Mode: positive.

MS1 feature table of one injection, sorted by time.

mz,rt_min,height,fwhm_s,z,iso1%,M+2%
560.408,7.80,3.0e3,3,-,-,-
552.402,7.80,1.0e4,3,1,27,-
584.473,7.80,5.4e3,3,1,29,-
166.107,7.80,4.2e3,16,-,-,-
574.386,7.81,5.6e3,5,1,30,-
636.477,7.81,3.0e3,6,1,31,-
331.262,7.81,6.9e3,3,-,-,-
763.603,7.81,4.9e3,55,-,-,-
256.263,7.81,3.2e3,2,-,-,-
638.955,7.81,2.9e3,6,-,-,-
375.226,7.82,6.8e3,3,1,22,-
362.237,7.82,3.6e3,35,-,-,-
265.253,7.82,1.7e4,3,1,22,-
413.267,7.82,1.1e4,39,-,-,-
104.106,7.82,3.4e3,34,-,-,-
218.151,7.82,3.0e3,3,-,-,-
721.406,7.82,2.6e3,2,-,-,-
559.381,7.82,2.5e3,14,-,-,-
441.250,7.83,7.6e3,3,1,26,-
540.446,7.83,6.4e3,3,1,32,-
247.241,7.83,6.0e3,2,1,22,-
358.301,7.83,5.1e3,2,-,-,-
731.537,7.83,4.9e3,15,-,-,-
909.528,7.83,2.5e3,21,-,-,-
536.370,7.83,1.9e4,4,-,-,-
558.353,7.83,8.1e3,4,-,-,-
338.341,7.83,4.9e3,30,-,-,-
400.304,7.83,4.5e3,58,-,-,-
167.986,7.83,3.9e3,28,-,-,-
747.600,7.83,3.2e3,14,-,-,-
559.373,7.83,2.8e3,6,-,-,-
545.401,7.83,2.6e3,3,-,-,-
578.417,7.84,8.2e3,7,-,-,-
622.443,7.84,2.7e3,61,-,-,-
794.586,7.84,3.9e3,14,-,-,-
438.504,7.84,3.3e3,3,-,-,-
345.209,7.85,1.0e4,3,1,20,-
165.990,7.85,9.2e3,56,-,-,-
753.530,7.85,7.9e3,13,-,-,-
496.419,7.85,5.2e3,4,-,-,-
